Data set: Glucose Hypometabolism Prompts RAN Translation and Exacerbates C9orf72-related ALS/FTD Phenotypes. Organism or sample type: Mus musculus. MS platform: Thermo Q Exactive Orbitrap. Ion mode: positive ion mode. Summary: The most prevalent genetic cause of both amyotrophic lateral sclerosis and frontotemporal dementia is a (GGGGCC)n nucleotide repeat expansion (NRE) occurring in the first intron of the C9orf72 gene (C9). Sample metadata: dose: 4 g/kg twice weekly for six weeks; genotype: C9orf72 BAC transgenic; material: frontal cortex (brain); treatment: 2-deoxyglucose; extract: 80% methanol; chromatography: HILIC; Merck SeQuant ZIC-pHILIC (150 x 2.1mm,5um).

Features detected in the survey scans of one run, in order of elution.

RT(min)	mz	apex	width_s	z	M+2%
12.03	76.039	7.5e4	23	-	-
12.03	446.026	6.7e4	7	-	-
12.03	157.097	6.6e4	358	-	-
12.03	286.997	6.1e4	10	-	-
12.03	315.049	5.1e4	13	-	-
12.03	281.105	4.6e4	30	-	-
12.03	147.070	3.8e4	28	-	-
12.03	689.208	3.7e4	13	-	-
12.03	182.021	3.5e4	5	-	-
12.03	291.063	3.5e4	12	-	-
12.05	175.071	3.3e5	13	1	-
12.05	198.029	3.2e5	11	-	-
12.05	157.060	2.9e5	12	-	-
12.05	198.045	2.1e5	10	-	-
12.05	292.113	2.0e5	13	-	-
12.05	217.081	2.0e5	13	-	-
12.05	148.055	1.4e5	7	-	-
12.05	389.048	1.4e5	10	-	-
12.05	564.096	1.3e5	12	-	-
12.05	177.052	1.2e5	11	-	-
12.05	74.023	1.2e5	13	-	-
12.05	193.081	1.0e5	11	-	-
12.05	254.031	1.0e5	11	-	-
12.05	296.054	1.0e5	18	-	-
12.05	282.997	8.4e4	13	-	-
12.05	330.079	7.2e4	7	-	-
12.05	260.033	6.5e4	7	-	-
12.05	268.057	5.8e4	12	-	-
12.05	176.961	4.9e4	13	-	-
12.05	804.109	4.7e4	8	-	-
12.05	269.073	4.5e4	8	-	-
12.05	268.987	4.4e4	7	-	-
12.05	234.096	3.8e4	10	-	-
12.05	442.070	3.4e4	8	-	-
12.07	187.071	2.0e5	10	-	-
12.07	230.042	1.9e5	19	-	-
12.07	262.138	1.5e5	11	-	-
12.07	582.059	1.2e5	12	-	-
12.07	179.063	8.4e4	39	-	-
12.07	345.000	8.4e4	10	-	-
